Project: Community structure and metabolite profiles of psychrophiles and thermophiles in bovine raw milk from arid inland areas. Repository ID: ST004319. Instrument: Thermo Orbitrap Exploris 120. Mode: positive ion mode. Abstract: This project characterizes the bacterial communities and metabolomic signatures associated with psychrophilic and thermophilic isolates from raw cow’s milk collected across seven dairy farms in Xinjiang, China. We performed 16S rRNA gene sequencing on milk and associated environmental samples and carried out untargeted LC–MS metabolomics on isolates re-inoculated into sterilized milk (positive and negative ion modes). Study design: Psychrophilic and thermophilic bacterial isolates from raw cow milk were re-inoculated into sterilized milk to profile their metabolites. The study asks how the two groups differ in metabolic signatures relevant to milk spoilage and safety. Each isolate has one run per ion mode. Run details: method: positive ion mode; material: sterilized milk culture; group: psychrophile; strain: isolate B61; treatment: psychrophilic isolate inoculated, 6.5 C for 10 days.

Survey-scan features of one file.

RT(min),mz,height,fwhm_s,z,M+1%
0.79,162.998,1.6e5,3,-,-
0.79,760.134,1.4e5,2,1,77
0.79,558.088,1.4e5,2,1,40
0.79,394.040,1.2e5,2,-,-
0.79,218.541,1.2e5,2,-,-
0.79,281.052,1.1e5,2,-,-
0.79,111.968,1.1e5,2,-,-
0.79,191.039,1.1e5,2,-,-
0.79,280.092,1.0e5,1,-,-
0.79,306.059,1.0e5,2,-,-
0.79,447.045,9.8e4,2,-,-
0.79,167.977,9.2e4,3,-,-
0.79,684.204,9.1e4,3,1,55
0.79,205.069,8.7e4,2,-,-
0.79,264.077,8.5e4,2,-,-
0.79,399.044,8.4e4,2,-,-
0.79,541.966,8.3e4,1,-,-
0.79,332.096,8.2e4,3,-,-
0.79,159.962,7.6e4,3,-,-
0.79,130.008,7.4e4,3,-,-
0.79,900.205,6.6e4,1,-,-
0.79,244.095,6.3e4,3,-,-
0.79,418.156,6.0e4,1,-,-
0.79,829.282,5.8e4,2,-,-
0.79,435.067,5.7e4,2,-,-
0.79,259.895,5.5e4,2,-,-
0.79,111.522,4.8e4,3,-,-
0.79,185.984,4.7e4,2,-,-
0.79,178.991,4.7e4,2,-,-
0.79,258.110,4.5e4,2,-,-
0.79,485.056,4.2e4,2,-,-
0.80,181.059,3.8e5,2,-,-
0.80,171.993,3.8e5,3,-,-
0.80,482.185,3.7e5,1,-,-
0.80,275.993,3.4e5,2,-,-
0.80,667.230,2.9e5,2,1,25
0.80,712.199,2.6e5,1,2,73
0.80,405.051,2.6e5,2,1,17
0.80,156.966,2.3e5,3,-,-
0.80,192.056,2.2e5,2,2,24
0.80,451.110,2.1e5,2,2,28
0.80,369.086,1.9e5,1,2,51
0.80,543.135,1.9e5,2,-,-
0.80,106.050,1.8e5,2,-,-
0.80,466.154,1.7e5,1,-,-
0.80,204.562,1.7e5,2,-,-
0.80,233.982,1.5e5,2,-,-
0.80,711.696,1.4e5,1,-,-
0.80,100.011,1.4e5,3,-,-
0.80,349.132,1.1e5,2,-,-
0.80,452.111,9.5e4,1,-,-
0.80,294.004,9.2e4,1,-,-
0.80,432.172,9.2e4,2,-,-
0.80,736.157,9.1e4,2,-,-
0.80,100.014,8.9e4,3,-,-
0.80,222.535,8.5e4,1,-,-
0.80,622.169,8.3e4,1,-,-
0.80,441.053,8.2e4,2,-,-
0.80,190.993,8.1e4,3,-,-
0.80,156.991,7.6e4,3,-,-
0.80,209.031,7.2e4,2,-,-
0.80,120.066,7.2e4,2,-,-
0.80,201.023,6.8e4,1,-,-
0.80,209.050,6.3e4,2,-,-
0.80,277.001,6.1e4,1,-,-
0.80,361.078,5.7e4,2,-,-
0.80,258.887,5.5e4,3,-,-
0.80,460.029,5.3e4,3,-,-
0.80,174.977,5.3e4,3,-,-
0.80,135.945,5.1e4,3,-,-
0.80,133.975,4.4e4,2,-,-
0.80,203.053,4.4e4,2,-,-
0.80,100.510,4.6e5,1,-,-
0.80,414.046,4.3e5,2,1,16
0.80,372.082,4.1e5,2,2,36
0.80,127.039,3.9e5,3,-,-
0.80,110.020,3.9e5,3,-,-
0.80,438.046,3.6e5,2,-,-
0.80,174.969,3.5e5,2,-,-
0.80,236.939,3.3e5,1,-,-
0.80,154.990,3.2e5,3,-,-
0.80,163.060,3.2e5,2,-,-
0.80,505.177,3.1e5,2,1,31
0.80,702.267,2.7e5,2,1,17
0.80,522.204,2.6e5,2,1,20
0.80,200.044,2.6e5,2,-,-
0.80,158.003,2.5e5,3,-,-
0.80,533.156,2.5e5,1,2,36
0.80,137.988,2.3e5,3,-,-
0.80,234.990,2.3e5,2,-,-
0.80,487.167,2.2e5,2,-,-
0.80,115.964,1.9e5,3,-,-
0.80,131.974,1.8e5,3,-,-
0.80,367.082,1.8e5,2,-,-
0.80,155.975,1.7e5,2,-,-
0.80,276.017,1.6e5,2,-,-
0.80,220.557,1.5e5,2,-,-
0.80,200.025,1.4e5,2,-,-
0.80,440.045,1.4e5,2,-,-
0.80,289.057,1.4e5,1,-,-
0.80,729.156,1.3e5,1,-,-
0.80,343.124,1.3e5,2,-,-
0.80,154.967,1.3e5,3,-,-
0.80,204.967,1.3e5,3,-,-
0.80,172.978,1.3e5,3,-,-
0.80,208.030,1.3e5,2,-,-
0.80,277.090,1.2e5,1,-,-
0.80,254.950,1.1e5,2,-,-
0.80,378.025,9.3e4,2,-,-
0.80,883.257,8.6e4,1,-,-
0.80,183.050,8.2e4,2,-,-
0.80,396.540,8.2e4,1,-,-
0.80,148.061,8.2e4,2,-,-
0.80,385.093,8.1e4,2,-,-
0.80,723.196,8.0e4,2,-,-
0.80,847.294,8.0e4,1,-,-
0.80,406.133,7.8e4,2,-,-
0.80,184.961,7.7e4,3,-,-
0.80,102.034,7.3e4,3,-,-
0.80,118.528,7.0e4,3,-,-
0.80,476.162,7.0e4,1,-,-
0.80,709.197,6.9e4,1,-,-
0.80,258.006,6.8e4,2,-,-
0.80,143.040,6.6e4,3,-,-
0.80,241.884,6.4e4,2,-,-
0.80,379.122,6.2e4,2,-,-
0.80,236.990,6.2e4,1,-,-
0.80,184.096,6.1e4,4,-,-
0.80,111.520,5.7e4,2,-,-
0.80,282.911,5.6e4,1,-,-
0.80,109.028,4.7e4,2,-,-
0.80,257.983,4.5e4,1,-,-
0.81,775.136,2.7e5,1,1,39
0.81,199.988,2.7e5,4,-,-
0.81,222.113,2.6e5,3,-,-
0.81,774.128,1.8e5,1,-,-
0.81,268.104,1.8e5,1,-,-
0.81,128.951,1.4e5,3,-,-
0.81,126.972,1.2e5,3,-,-
0.81,169.978,1.1e5,3,-,-
0.81,796.110,1.0e5,1,-,-
0.81,195.994,9.6e4,3,-,-
0.81,134.045,9.3e4,2,-,-
0.81,289.092,8.6e4,2,-,-
0.81,649.219,7.1e4,2,-,-
0.81,120.024,7.0e4,3,-,-
0.81,244.080,5.5e4,3,-,-
0.81,781.155,5.3e4,1,-,-
0.81,167.999,4.9e4,3,-,-
0.81,101.011,4.5e4,2,-,-
0.81,149.956,4.4e4,3,-,-
0.81,384.151,4.1e4,2,-,-
0.81,173.092,4.6e5,2,-,-
0.81,432.012,4.3e5,1,-,-
0.81,116.071,3.5e5,3,-,-
0.81,143.082,3.0e5,2,-,-
0.81,439.038,2.7e5,1,-,-
0.81,481.024,2.2e5,1,-,-
0.81,437.017,2.0e5,1,-,-
0.81,189.124,1.8e5,2,-,-
0.81,455.002,1.8e5,1,-,-
0.81,483.022,1.6e5,1,-,-
0.81,127.073,1.4e5,2,-,-
0.81,490.979,1.4e5,1,-,-
0.81,401.070,1.4e5,1,-,-
0.81,162.113,1.2e5,3,-,-
0.81,434.008,1.1e5,1,-,-
0.81,441.035,1.1e5,1,-,-
0.81,489.971,9.3e4,1,-,-
0.81,453.994,9.2e4,1,-,-
0.81,457.001,8.9e4,1,-,-
0.81,160.097,8.2e4,1,-,-
0.81,431.024,7.8e4,1,-,-
0.81,279.232,7.4e4,11,-,-
0.81,132.077,6.9e4,1,-,-
0.81,102.055,6.4e4,29,-,-
0.81,417.048,6.1e4,1,-,-
0.81,168.066,5.9e4,3,-,-
0.81,491.968,4.4e4,1,-,-
0.82,204.087,1.3e5,4,-,-
0.82,136.062,6.8e4,3,-,-
0.82,236.150,5.5e4,2,-,-
0.82,178.925,4.9e4,3,-,-
0.82,176.128,4.6e4,2,-,-
0.82,104.071,4.3e4,41,-,-
0.82,212.140,3.7e5,2,-,-
0.82,138.055,5.5e4,3,-,-
0.83,127.039,2.0e5,51,-,-
0.83,194.139,1.1e5,2,-,-
0.83,184.064,6.1e4,3,-,-
0.83,186.076,4.7e4,5,-,-
0.84,594.159,5.5e4,16,-,-
0.84,139.050,1.3e5,3,-,-
0.84,181.943,4.6e4,3,-,-
0.85,178.123,2.7e5,3,1,13
0.85,282.120,5.6e4,2,-,-
0.85,194.938,4.8e4,5,-,-
0.85,210.124,4.3e4,1,-,-
0.85,166.943,1.4e5,4,-,-
0.85,189.074,8.9e4,1,-,-
0.85,191.957,6.8e4,4,-,-
0.85,174.149,6.2e4,2,-,-
0.86,189.959,2.2e5,4,-,-
0.86,176.928,1.3e5,4,-,-
0.86,130.123,1.2e5,2,-,-
0.86,148.933,9.5e4,4,-,-
0.86,126.055,8.4e4,86,-,-
0.86,168.940,5.7e4,4,-,-
0.86,133.927,1.8e5,11,-,-
0.86,124.087,1.8e5,4,-,-
0.86,385.344,6.5e4,2,-,-
0.86,283.264,6.2e4,9,-,-
0.87,521.336,3.4e5,2,1,35
0.87,130.050,2.8e5,2,1,6
0.87,102.091,2.7e5,2,-,-
0.87,218.175,4.4e4,3,-,-
0.87,445.121,4.1e4,11,-,-
0.87,194.118,4.3e5,31,-,-
0.87,485.359,3.1e5,2,1,30
0.87,256.851,2.7e5,2,3,48
0.87,265.196,2.6e5,2,2,34
0.87,242.175,2.0e5,2,3,38
0.87,293.191,1.9e5,2,2,44
0.87,151.938,1.6e5,10,-,-
0.87,439.331,1.2e5,1,-,-
0.87,362.759,1.2e5,2,2,39
0.87,384.773,1.1e5,2,2,40
0.87,156.138,9.7e4,3,-,-
0.87,352.124,9.3e4,2,-,-
0.87,315.204,8.0e4,2,2,36
0.87,441.332,6.7e4,2,-,-
0.87,199.157,6.5e4,2,-,-
0.87,108.081,5.0e4,2,-,-
0.87,185.980,4.9e4,3,-,-
0.87,519.140,4.7e4,18,-,-
0.87,146.118,4.4e4,2,-,-
0.87,187.127,4.2e4,13,-,-
0.88,203.178,2.8e5,3,-,-
0.88,247.167,2.1e5,3,-,-
0.88,122.097,1.4e5,2,-,-
0.88,290.233,1.3e5,2,-,-
0.88,244.191,9.9e4,2,1,24
0.88,182.081,9.2e4,2,-,-
0.88,208.134,6.9e4,3,-,-
0.88,130.086,5.0e4,127,-,-
0.88,316.103,4.1e4,2,-,-
0.88,135.926,4.1e4,7,-,-
0.88,130.050,3.6e5,3,1,5
0.88,394.135,1.4e5,3,1,17
0.88,165.114,1.1e5,2,-,-
0.88,166.098,9.2e4,3,-,-
0.88,200.165,8.0e4,2,-,-
0.88,334.114,7.9e4,2,-,-
0.88,264.188,7.1e4,3,2,46
0.88,252.160,4.7e4,3,-,-
0.88,137.046,4.7e4,3,-,-
0.89,176.953,1.6e5,10,-,-
0.89,376.125,5.7e4,3,-,-
0.89,668.178,4.7e4,11,-,-
0.89,300.199,4.7e4,1,-,-
0.89,149.941,4.3e5,11,-,-
0.89,302.197,3.5e5,4,1,18
0.89,593.159,9.2e4,13,-,-
0.89,151.941,7.2e4,10,-,-
0.89,667.177,6.7e4,11,-,-
0.89,207.926,5.8e4,8,-,-
0.89,110.060,5.0e4,54,-,-
0.90,170.961,9.7e4,11,-,-
0.90,143.034,7.5e4,13,-,-
0.90,303.884,4.7e4,3,-,-
0.90,236.128,4.2e4,3,-,-
0.90,217.105,9.4e4,4,-,-
0.90,293.856,8.2e4,3,-,-
0.90,175.955,7.4e4,9,-,-
0.90,178.950,5.7e4,10,-,-
0.91,173.079,3.6e5,2,1,7
0.91,192.139,1.5e5,3,-,-
0.91,302.801,4.8e4,6,-,-
0.91,209.923,4.7e4,10,-,-
0.91,110.020,1.8e5,3,-,-
0.91,162.948,7.8e4,7,-,-
0.91,151.097,6.3e4,4,-,-
0.92,180.959,1.3e5,6,-,-
0.92,203.975,1.5e5,6,-,-
0.92,346.223,1.0e5,6,-,-
0.93,205.972,5.5e4,6,-,-
0.93,324.217,4.8e4,4,-,-
0.93,182.956,4.4e4,6,-,-
0.95,115.964,5.3e4,5,-,-
0.95,184.003,9.2e4,5,-,-
0.95,160.987,5.9e4,5,-,-
0.96,120.024,8.5e4,2,-,-
0.97,199.976,2.9e5,5,1,4
0.97,112.018,1.9e5,3,-,-
0.97,176.960,9.7e4,4,-,-
0.97,158.949,9.6e4,4,-,-
0.97,142.976,4.7e4,5,-,-
0.98,168.983,1.4e5,11,-,-
0.98,158.998,5.4e4,8,-,-
0.98,177.009,4.4e4,8,-,-
0.98,100.510,4.4e5,3,-,-
0.98,102.034,6.9e4,8,-,-
0.98,102.013,4.4e4,3,-,-
0.99,127.980,2.1e5,8,-,-
0.99,140.996,1.4e5,12,-,-
0.99,134.039,5.8e4,7,-,-
0.99,145.990,1.0e5,8,-,-
0.99,101.509,8.5e4,39,-,-
0.99,140.988,6.3e4,8,-,-
0.99,113.017,4.5e4,8,-,-
1.00,301.142,1.8e5,10,1,17
1.00,139.988,1.5e5,21,-,-
1.00,112.018,2.7e5,4,-,-
1.00,125.986,1.6e5,3,-,-
1.00,186.993,8.4e4,11,-,-
1.00,142.991,5.6e4,13,-,-
1.01,186.009,9.1e4,8,-,-
1.01,183.029,5.4e4,6,-,-
1.02,190.988,3.4e5,12,-,-
1.02,159.013,1.8e5,7,-,-
1.02,102.013,5.6e4,3,-,-
1.02,185.115,4.6e4,10,-,-
1.02,214.004,1.4e5,15,-,-
1.02,162.993,9.4e4,9,-,-
1.03,125.986,1.6e5,1,-,-
1.03,120.024,1.5e5,6,-,-
1.03,100.014,9.9e4,26,-,-
1.03,181.033,7.2e4,6,-,-
1.03,124.976,4.1e4,12,-,-
1.04,170.982,2.4e5,11,-,-
1.04,143.040,1.4e5,10,-,-
1.04,100.011,1.1e5,49,-,-
1.04,180.034,7.7e4,7,-,-
1.05,115.964,1.8e5,5,-,-
1.05,170.010,5.3e4,6,-,-
1.05,144.982,3.0e5,12,1,5
1.06,144.998,1.5e5,8,-,-
1.06,167.018,4.8e4,8,-,-
1.06,169.013,4.5e4,7,-,-
1.07,115.964,2.1e5,1,-,-
1.07,125.986,1.5e5,3,-,-
1.07,166.018,5.4e4,7,-,-
1.07,196.009,1.5e5,8,-,-
1.08,142.967,4.2e5,12,-,-
1.08,172.992,1.2e5,10,-,-
1.08,149.956,7.1e4,9,-,-
1.09,115.964,1.9e5,2,-,-
1.09,276.897,1.4e5,8,-,-
1.09,282.911,1.1e5,49,-,-
1.09,178.123,9.2e4,6,-,-
1.10,110.020,4.7e5,4,-,-
1.10,125.986,1.5e5,1,-,-
1.10,131.950,6.2e4,12,-,-
1.10,154.982,5.4e4,7,-,-
1.10,149.961,4.3e4,12,-,-
1.11,294.863,7.4e4,10,-,-
1.11,124.956,5.0e4,13,-,-
1.11,186.981,9.3e4,31,-,-
1.11,259.895,8.9e4,25,-,-
1.12,115.964,2.1e5,2,-,-
1.12,303.884,1.5e5,6,-,-
1.12,304.892,1.2e5,4,-,-
1.12,241.884,1.1e5,26,-,-
1.12,275.889,6.8e4,6,-,-
1.12,139.963,1.1e5,23,-,-
1.12,182.962,1.0e5,116,-,-
1.12,161.970,7.9e4,21,-,-
1.13,163.941,7.4e4,91,-,-
1.13,123.055,1.2e5,2,-,-
1.13,369.352,1.2e5,161,-,-
1.13,163.123,5.4e4,2,-,-
1.14,230.983,1.9e5,2,-,-
1.14,352.124,1.8e5,2,1,16
1.14,334.114,1.7e5,2,-,-
1.14,268.104,1.4e5,2,-,-
1.14,233.982,1.2e5,2,-,-
1.14,203.178,7.3e4,2,-,-
1.14,193.175,7.2e4,2,-,-
1.14,137.046,7.1e4,2,-,-
1.14,180.990,5.9e4,76,-,-
1.14,168.975,4.7e4,2,-,-
1.14,166.974,4.5e4,2,-,-
1.14,165.114,4.5e4,2,-,-
1.14,136.062,4.5e4,13,-,-
1.14,128.107,4.1e4,2,-,-
1.14,173.079,4.2e5,2,1,9
1.14,140.987,4.1e5,2,-,-
1.14,151.097,3.1e5,2,1,5
1.14,131.974,3.1e5,143,-,-
1.14,521.336,3.0e5,2,1,29
1.14,222.113,2.9e5,3,1,17
1.14,247.167,2.7e5,2,1,15
1.14,164.972,2.4e5,2,-,-
1.14,182.081,2.4e5,2,-,-
1.14,162.972,1.8e5,2,-,-
1.14,156.138,1.8e5,2,-,-
1.14,122.097,1.7e5,2,-,-
1.14,139.050,1.5e5,2,-,-
1.14,160.972,1.4e5,2,-,-
1.14,205.999,1.4e5,2,-,-
